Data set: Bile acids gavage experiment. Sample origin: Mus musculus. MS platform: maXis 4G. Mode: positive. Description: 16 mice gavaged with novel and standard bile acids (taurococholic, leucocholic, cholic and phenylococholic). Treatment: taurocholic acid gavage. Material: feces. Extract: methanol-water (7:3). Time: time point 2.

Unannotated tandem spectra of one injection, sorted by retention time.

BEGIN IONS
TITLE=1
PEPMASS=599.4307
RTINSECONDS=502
337.2037 100
338.2102 21
319.1923 21
355.2140 17
320.1959 6
309.1638 3
325.2066 3
321.0916 3
161.1321 3
596.3757 2
597.2974 2
392.2132 2
134.0910 2
239.0618 2
356.2228 2
360.2250 2
337.1463 2
173.1039 2
181.1202 2
254.2134 2
339.2142 2
175.1385 2
225.0462 2
355.2534 2
361.2303 2
95.0912 2
235.0682 2
280.1333 2
137.1382 2
111.0488 2
221.1488 2
163.1203 2
277.2217 2
154.0844 2
179.0652 2
210.0847 2
END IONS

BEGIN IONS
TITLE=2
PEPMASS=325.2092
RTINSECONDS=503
186.2209 100
187.2251 20
95.0887 12
184.2072 10
119.0892 8
325.2108 8
227.0801 5
267.0888 5
148.1219 5
109.0992 5
133.1040 5
END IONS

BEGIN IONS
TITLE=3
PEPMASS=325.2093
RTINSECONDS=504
186.2222 100
187.2219 21
184.2020 13
325.2108 12
191.0703 10
136.1256 9
109.0708 8
211.1051 7
110.1077 7
END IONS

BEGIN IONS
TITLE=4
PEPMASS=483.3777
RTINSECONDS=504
483.3760 100
481.3252 16
481.3559 15
209.0758 7
465.2889 5
481.2924 5
321.2826 5
287.1161 5
208.0654 5
221.0844 4
323.2757 4
194.1331 4
223.1567 4
274.1055 4
293.2517 4
375.1763 4
125.1426 4
221.1462 4
228.2285 4
303.1806 4
253.1412 4
217.1913 4
END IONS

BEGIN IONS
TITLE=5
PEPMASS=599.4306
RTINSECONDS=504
337.2039 100
319.1924 26
355.2132 19
338.2055 16
320.1950 5
325.2098 3
121.1107 3
208.0596 3
599.4266 3
148.0064 3
185.1317 3
206.0754 2
464.2889 2
135.1206 2
321.0960 2
207.1053 2
393.1468 2
294.1077 2
147.1137 2
199.1152 2
159.1466 2
177.1086 2
181.0844 2
154.0587 2
181.0647 2
367.1134 2
337.1161 2
243.2079 2
137.1341 2
209.0845 2
289.1122 2
306.1473 2
328.1674 2
462.3495 2
537.2852 2
319.1205 2
END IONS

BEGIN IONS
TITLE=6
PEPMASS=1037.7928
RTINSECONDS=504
325.2093 100
326.2118 18
1035.7242 17
379.2750 5
327.2110 4
344.2189 4
461.1888 3
303.2075 3
343.2192 3
771.3301 3
89.0604 3
177.1099 3
451.2809 3
1033.6741 3
407.2643 3
533.3179 3
651.4830 3
338.1850 2
176.0627 2
684.4641 2
1033.5894 2
328.1993 2
676.4818 2
159.1414 2
861.6437 2
337.2653 2
END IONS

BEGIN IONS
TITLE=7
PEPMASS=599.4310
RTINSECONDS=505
337.2013 100
319.1921 21
338.2042 17
355.2094 12
320.2035 4
321.0901 4
281.1912 3
356.2143 3
251.1285 3
213.1302 3
360.2124 3
448.3017 3
295.1546 3
147.1030 3
173.0404 2
234.2230 2
161.1308 2
335.1957 2
123.0542 2
153.0914 2
157.1296 2
211.1350 2
267.2080 2
183.1123 2
315.1885 2
119.0830 2
191.1263 2
297.0279 2
184.8894 2
283.2079 2
325.2049 2
326.2078 2
185.1260 2
283.2646 2
463.2679 2
567.3318 2
END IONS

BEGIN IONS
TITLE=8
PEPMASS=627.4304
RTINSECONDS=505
325.2082 100
326.2111 35
349.2087 18
317.2122 6
337.2101 6
323.1979 5
345.1657 5
379.2072 5
625.4348 5
147.1042 4
195.0961 4
351.2160 4
213.1109 4
135.1168 4
187.0682 4
221.1069 4
244.2298 4
234.9851 4
240.0850 4
588.3448 4
139.0739 4
196.1361 4
246.1544 4
283.2649 4
230.1241 4
153.0510 3
357.1948 3
327.2101 3
353.1479 3
321.1668 3
137.0877 3
337.2852 3
437.2426 3
506.3391 3
625.4771 3
197.0783 3
END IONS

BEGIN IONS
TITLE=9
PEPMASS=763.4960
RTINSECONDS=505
763.4921 100
177.1113 13
103.0813 12
325.2084 12
761.5300 12
184.0732 11
209.0825 10
191.1278 10
337.2653 9
161.1173 9
205.1402 9
89.0661 9
123.0438 9
463.3226 8
407.2879 8
361.2760 8
147.1048 7
133.0891 7
130.0970 7
271.0684 7
450.2336 7
461.2657 7
179.0702 7
202.1254 7
625.4044 6
175.0721 6
378.2750 6
129.0927 6
208.1379 6
725.4097 6
214.1194 6
220.1119 6
159.1228 6
241.2414 6
501.3106 6
199.0382 6
END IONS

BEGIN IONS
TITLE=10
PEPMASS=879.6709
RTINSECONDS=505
337.2023 100
319.1923 15
338.2048 14
599.4244 7
355.2103 6
177.1120 5
356.2218 4
101.0644 3
133.0920 3
600.4279 3
147.1027 2
194.1228 2
794.4935 2
341.2063 2
159.1358 2
134.0951 2
876.6096 2
337.1210 2
191.1282 2
213.1064 2
421.1872 2
360.2168 2
380.2881 2
434.2677 2
672.3671 2
450.3069 2
528.3743 2
603.0338 2
385.4508 2
281.0892 2
319.3950 2
379.2718 2
240.9117 2
305.2594 2
383.1873 2
517.3801 2
END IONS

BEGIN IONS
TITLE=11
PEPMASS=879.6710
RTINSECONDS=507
337.2034 100
338.2069 29
319.1933 22
355.2133 22
191.1286 10
599.4363 10
103.0808 6
534.3743 5
134.0940 4
99.0815 4
213.1046 4
147.1007 4
495.2896 3
339.2075 3
187.0399 3
283.0201 3
293.1958 3
317.1727 3
356.2083 3
379.2511 3
242.9112 3
177.0602 3
231.1646 3
253.1005 3
320.1949 3
429.2108 3
193.0860 3
425.1955 3
117.0882 3
203.1484 3
431.3056 3
END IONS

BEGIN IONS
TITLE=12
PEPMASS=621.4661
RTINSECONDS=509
621.4677 100
337.2332 47
338.2373 11
307.2249 8
337.1764 1
339.2339 1
308.2184 1
540.0043 1
477.9836 1
236.2052 1
251.1274 1
261.2208 1
541.0072 1
526.2571 1
413.9710 1
END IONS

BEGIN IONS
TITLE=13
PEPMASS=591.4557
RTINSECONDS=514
591.4580 100
293.2020 29
321.2364 21
589.4185 10
322.2372 7
414.8873 5
133.0884 5
137.0580 5
240.9212 5
127.1154 5
209.0823 5
316.1129 4
237.1490 4
251.0857 4
135.0805 4
303.2215 4
363.2094 4
181.0850 4
265.2124 4
117.0399 4
280.1302 4
85.0714 4
205.1262 4
445.2091 4
130.0752 4
180.1369 4
265.1065 4
321.2033 4
END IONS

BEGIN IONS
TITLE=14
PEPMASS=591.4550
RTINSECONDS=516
591.4572 100
293.2083 32
321.2383 26
294.2089 6
322.2413 3
147.1014 1
311.2104 1
325.2201 1
148.1235 1
295.2058 1
588.3801 1
301.9821 1
235.1422 1
333.2680 1
211.1278 1
142.9382 1
254.2276 1
313.2718 1
360.8460 1
460.2305 1
113.0963 1
199.1425 1
181.1233 1
195.1126 1
327.1957 1
358.2528 1
459.3562 1
337.2743 1
133.0885 1
329.2501 1
405.3322 1
END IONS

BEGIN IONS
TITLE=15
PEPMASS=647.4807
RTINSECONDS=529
337.2334 100
647.4825 21
338.2369 16
333.2387 14
367.2501 3
645.4633 2
339.2421 2
177.1140 2
334.2407 2
126.0242 1
550.3001 1
149.1349 1
202.0349 1
333.1781 1
223.0980 1
355.1821 1
169.0108 1
189.1501 1
498.7997 1
538.2156 1
END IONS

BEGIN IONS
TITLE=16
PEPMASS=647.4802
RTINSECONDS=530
337.2361 100
647.4837 30
338.2336 21
645.4545 17
333.2397 15
367.2438 9
133.0899 7
353.2245 6
147.1025 5
357.2255 5
369.2581 4
293.1358 4
177.1188 4
339.2188 4
189.1083 4
351.2128 4
83.0945 3
175.1006 3
369.1624 3
337.2802 3
129.0947 3
238.1093 3
363.1669 3
279.2133 3
308.3019 3
196.1281 3
103.0879 3
214.9659 3
526.2408 3
205.0302 2
600.4866 2
628.4615 2
233.1749 2
297.2211 2
300.8788 2
507.3027 2
END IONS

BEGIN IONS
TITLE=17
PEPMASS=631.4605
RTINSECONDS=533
327.2244 100
328.2277 20
631.4525 15
325.2130 13
629.4810 8
629.4363 7
197.0798 5
237.1117 5
263.1270 5
97.1092 4
485.3407 4
145.0908 4
119.0917 4
175.1432 4
628.4466 4
179.0711 4
155.0680 4
208.0747 3
305.1422 3
313.1196 3
333.2258 3
329.2310 3
186.1141 3
295.1425 3
460.3033 3
205.1396 3
326.2117 3
350.1888 3
351.2329 3
161.1324 3
196.0627 3
183.1490 3
287.1610 3
358.2069 3
405.2129 3
587.4623 3
END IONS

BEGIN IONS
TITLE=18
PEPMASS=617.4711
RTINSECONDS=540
319.2218 100
321.2368 50
322.2416 21
320.2252 18
271.1811 6
321.1821 5
615.4567 5
391.9591 5
336.2296 5
503.3124 4
99.0509 4
139.0437 4
318.1869 4
331.2209 4
442.7581 4
563.3781 4
178.0636 4
189.1545 3
191.0254 3
225.0658 3
447.3851 3
183.1052 3
183.0699 3
535.3041 3
395.1884 3
103.9865 3
405.3220 3
447.2665 3
236.1296 3
249.1040 3
308.2051 3
432.3150 3
END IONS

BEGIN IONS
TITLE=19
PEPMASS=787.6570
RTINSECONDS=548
184.0742 100
205.1446 21
103.0802 20
133.0907 16
213.1095 15
177.1191 13
605.5453 12
249.1716 11
191.1301 10
169.0879 9
145.1225 8
219.1544 8
131.1086 7
343.2173 7
185.0735 7
217.1840 6
257.1371 6
101.0617 6
159.1366 6
209.1277 6
447.3043 6
223.8141 6
111.1233 5
438.2051 5
229.1366 5
186.1216 5
209.0840 5
202.1187 5
221.1443 5
189.1565 5
215.1196 5
339.2816 5
658.3196 5
505.3088 5
557.3914 4
203.1661 4
END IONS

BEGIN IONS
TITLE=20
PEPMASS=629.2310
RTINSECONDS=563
331.1010 100
343.1014 34
332.1044 13
344.1100 6
343.0543 3
333.1082 3
330.8830 3
586.1006 2
372.1351 2
299.1095 2
355.0605 2
193.0700 2
265.1172 2
193.1619 2
217.1359 2
229.1635 2
131.0922 2
243.1195 2
429.2939 2
147.1031 2
337.9579 2
569.4260 2
626.4714 2
END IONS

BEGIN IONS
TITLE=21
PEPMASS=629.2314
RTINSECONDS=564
331.1017 100
343.1030 32
332.1044 17
344.1036 6
333.1105 3
87.0883 2
223.0615 2
251.1286 2
627.4332 2
133.0871 2
317.1195 2
137.0607 2
430.0848 2
309.1157 2
448.2966 2
510.2738 2
123.0851 2
165.0880 2
107.0904 2
207.1330 2
321.1337 1
END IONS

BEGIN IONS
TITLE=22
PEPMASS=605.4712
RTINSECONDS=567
605.4678 100
307.2206 26
321.2338 15
308.2285 6
322.2437 4
321.1223 3
240.9216 3
148.0111 3
91.0593 2
177.1118 2
106.0000 2
198.1418 2
268.9538 2
257.1084 2
376.8820 2
249.1457 2
END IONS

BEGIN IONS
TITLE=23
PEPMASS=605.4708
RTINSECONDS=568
605.4717 100
307.2234 36
321.2387 15
322.2423 8
309.1167 4
308.2298 4
321.1273 2
431.3749 2
158.9689 2
394.8466 1
147.0460 1
175.1221 1
475.8189 1
341.2423 1
547.3900 1
374.9147 1
352.9319 1
603.4420 1
END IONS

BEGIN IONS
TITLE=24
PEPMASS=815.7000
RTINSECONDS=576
184.0746 100
191.1260 21
177.1141 16
815.6942 16
133.0903 15
145.1246 8
222.1532 7
147.1003 7
159.1411 6
231.1386 6
205.1437 6
103.0813 6
238.1481 5
129.0945 5
263.1856 5
229.1548 5
373.2129 5
293.2102 5
411.2591 5
230.1436 5
115.1155 4
403.9189 4
237.1562 4
425.2620 4
417.2446 4
186.0792 4
321.8645 4
213.1065 4
200.0965 4
101.1014 4
179.1221 4
227.1203 4
240.1535 4
164.1105 4
223.1408 3
216.1335 3
END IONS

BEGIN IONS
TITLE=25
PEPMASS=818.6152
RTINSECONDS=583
481.2793 100
482.2855 41
184.0762 19
133.0881 17
159.1389 16
177.1134 14
147.1047 13
191.1254 13
186.1276 11
103.0795 9
816.7092 8
99.0843 7
360.3213 7
143.1101 6
205.1481 6
173.1568 6
219.1581 6
101.1024 5
187.1140 5
222.1490 5
266.1723 5
483.2974 5
249.1695 5
417.2348 5
815.6249 5
179.1232 5
89.0625 4
361.2735 4
329.1927 4
208.1376 4
209.1250 4
226.9537 4
134.0945 4
257.1345 3
180.1064 3
277.1951 3
END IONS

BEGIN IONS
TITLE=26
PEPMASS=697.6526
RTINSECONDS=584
360.3202 100
361.3249 31
177.1110 11
117.0946 8
226.9527 8
205.1435 8
199.0916 8
368.1401 6
158.0865 5
389.2521 5
250.1754 5
506.3465 5
293.1900 5
335.1455 4
145.0817 4
203.1593 4
235.1631 4
91.0680 4
227.1291 4
144.0784 4
336.2007 4
349.1676 4
422.1439 4
239.1219 4
359.2135 4
145.1245 4
286.1368 4
151.0715 4
588.7711 4
607.3862 4
200.9554 4
284.9879 4
559.4758 4
253.1098 4
601.4453 4
651.4009 4
END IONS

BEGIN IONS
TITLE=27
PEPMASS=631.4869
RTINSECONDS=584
333.2390 100
321.2392 46
158.9650 24
226.9500 22
631.4799 21
334.2397 18
322.2450 15
335.2429 11
183.0649 10
270.9702 10
358.9965 7
179.1067 7
296.1194 7
227.9523 7
462.3770 7
280.2287 6
135.0092 6
103.0829 6
165.0919 5
END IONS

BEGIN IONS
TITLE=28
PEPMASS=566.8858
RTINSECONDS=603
226.9516 100
327.3402 15
282.2804 10
362.9297 10
197.0907 7
158.9705 7
463.2302 7
337.1193 7
521.2347 6
257.1166 6
277.1436 6
288.1327 6
237.1470 6
298.9642 6
237.1105 6
325.0802 6
END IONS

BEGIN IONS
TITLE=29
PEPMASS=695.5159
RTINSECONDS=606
695.5211 100
226.9546 21
319.1769 8
137.0608 6
387.2452 6
218.9205 6
353.1911 6
559.5204 6
397.2738 5
560.5212 5
216.9264 5
158.9533 5
231.0332 4
386.7484 4
159.1377 4
381.1800 4
421.2025 4
103.0797 4
183.0589 4
172.1089 4
296.1126 4
275.1361 4
626.4603 4
339.2049 4
175.0383 4
199.0957 4
253.1447 4
311.2379 4
362.9384 4
433.2316 4
205.1582 4
322.6943 4
562.5300 4
227.9524 4
235.0984 4
693.5622 4
END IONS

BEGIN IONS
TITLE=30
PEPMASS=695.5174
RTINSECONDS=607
695.5238 100
226.9543 15
559.5263 13
321.2399 11
135.0001 10
693.5109 8
199.0926 7
389.2621 7
237.1124 6
216.9292 6
625.4216 6
218.9261 6
323.2629 5
692.5020 5
299.1797 5
158.9644 5
319.2172 5
514.7684 5
311.2944 5
398.7514 5
632.5310 5
192.0725 5
159.1431 4
197.0845 4
177.1164 4
678.5192 4
398.8585 4
461.2847 4
322.2522 4
266.2263 4
378.2420 4
391.2087 4
186.1250 4
247.8934 4
330.2077 4
441.2259 4
END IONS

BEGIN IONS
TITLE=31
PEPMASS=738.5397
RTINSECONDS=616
738.5481 100
191.1307 24
213.1131 13
245.1588 13
133.0874 12
233.1749 12
270.9754 12
462.2737 11
362.9300 10
159.1408 9
147.1069 9
337.2227 8
175.1222 8
144.0867 7
89.0661 7
205.1473 7
417.2321 6
257.1418 6
181.0862 6
217.1761 6
236.8838 6
256.1499 6
390.2314 6
248.8221 6
518.3125 6
605.4512 6
431.2644 6
477.3017 6
657.3166 6
259.1726 6
483.6844 6
488.8587 6
600.3485 6
232.2014 6
736.2003 6
177.1157 5
END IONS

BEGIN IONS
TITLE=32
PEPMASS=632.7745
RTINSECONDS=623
226.9507 100
362.9213 20
430.9138 17
158.9649 11
270.9686 9
433.0455 7
423.1713 7
312.0301 6
498.8082 6
629.4652 6
555.8102 6
251.1779 6
117.0905 6
292.6797 5
391.2827 5
497.2353 5
261.1373 5
359.2389 5
463.2879 5
END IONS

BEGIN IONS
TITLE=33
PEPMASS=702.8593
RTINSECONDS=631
226.9505 100
362.9227 19
158.9667 12
294.9365 9
417.2404 8
430.9106 8
203.0372 6
237.1427 6
182.1153 6
99.0825 5
179.0696 5
226.9025 5
277.2372 5
133.0880 5
180.0726 5
297.1680 5
175.0761 5
281.1505 4
200.0965 4
601.5079 4
175.0320 4
241.1379 4
257.1317 4
323.1540 4
380.2365 4
314.0510 4
132.9876 4
222.9028 4
END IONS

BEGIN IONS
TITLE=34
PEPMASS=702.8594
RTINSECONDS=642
226.9498 100
362.9235 18
158.9669 17
699.3941 10
430.9208 9
294.9368 8
227.0894 7
614.5703 6
173.0122 6
279.1671 6
123.0429 6
548.3508 6
643.5291 6
253.1037 6
183.0943 6
143.1133 6
522.2177 5
257.1270 5
262.0951 5
509.8291 5
227.9535 5
500.8604 5
182.0875 5
194.1186 5
264.2751 5
429.1999 5
601.4850 5
165.0865 5
281.0932 5
END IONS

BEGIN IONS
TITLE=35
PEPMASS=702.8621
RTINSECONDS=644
226.9520 100
362.9316 14
158.9621 11
294.9368 10
103.0789 8
430.9174 8
227.9581 6
399.1893 5
152.0530 5
262.1115 5
205.1429 5
145.1274 5
167.1046 5
162.0518 4
227.9362 4
589.2301 4
294.0190 4
603.7690 4
80.9485 4
90.9734 4
315.0522 4
432.9307 4
226.9155 4
203.0346 4
474.4107 4
331.1454 4
91.9875 4
213.1042 4
435.2588 4
277.1365 4
434.9395 4
596.9132 4
319.0989 4
END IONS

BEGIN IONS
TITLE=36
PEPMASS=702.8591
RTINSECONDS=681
226.9543 100
158.9623 15
362.9299 14
430.9116 10
294.9395 7
271.1358 6
181.0908 6
363.9368 5
227.9567 5
291.1201 5
194.0890 5
569.3926 5
298.0222 4
307.1480 4
243.9945 4
247.2026 4
213.1121 4
412.2085 4
498.9037 4
90.9845 4
247.1715 4
495.1281 4
659.5283 4
605.3835 3
199.0735 3
291.0421 3
END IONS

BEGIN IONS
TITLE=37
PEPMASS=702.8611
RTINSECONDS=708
226.9527 100
362.9236 19
158.9644 18
363.9391 9
294.9414 8
195.0975 7
639.4866 6
431.9128 5
496.9667 5
203.0501 5
265.1465 5
180.9618 5
296.9938 5
414.8221 5
700.5360 5
209.0778 5
277.0823 5
293.0921 5
384.2076 5
215.0716 5
279.1088 5
311.1415 4
347.1036 4
137.0595 4
231.1034 4
253.0917 4
134.0216 4
391.1559 4
297.0611 4
246.0402 4
160.0381 4
269.1344 4
275.1203 4
419.2589 4
193.0803 4
429.1809 4
END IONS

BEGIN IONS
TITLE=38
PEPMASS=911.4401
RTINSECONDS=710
226.9513 100
294.9341 20
158.9664 15
639.4976 7
336.9259 5
279.1599 4
365.1875 4
106.9053 4
227.9551 4
694.8990 4
312.0459 4
341.1398 4
369.0112 4
776.7701 4
279.1375 4
300.9032 4
309.3188 4
434.9389 4
508.1061 4
511.2433 4
823.7509 4
635.2997 3
END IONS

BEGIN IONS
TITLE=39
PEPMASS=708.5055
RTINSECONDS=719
551.3263 100
495.2667 75
607.3892 57
663.4556 50
496.2671 31
608.3920 30
552.3325 23
664.4608 17
439.2085 14
226.9540 14
495.2100 11
609.3934 10
162.0531 10
158.9704 9
553.3370 8
639.5115 8
176.0639 7
437.1882 7
298.0264 7
295.1402 6
90.9824 6
496.2195 6
665.4514 6
640.5035 6
164.0848 6
647.3677 6
349.1632 5
103.0589 5
165.0547 5
177.0632 5
579.3376 5
367.0697 5
663.3610 5
238.1149 5
552.2647 5
402.9395 4
END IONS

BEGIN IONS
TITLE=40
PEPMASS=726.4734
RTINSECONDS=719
685.4342 100
686.4383 48
687.4428 10
703.4489 1
688.4421 1
726.4645 1
END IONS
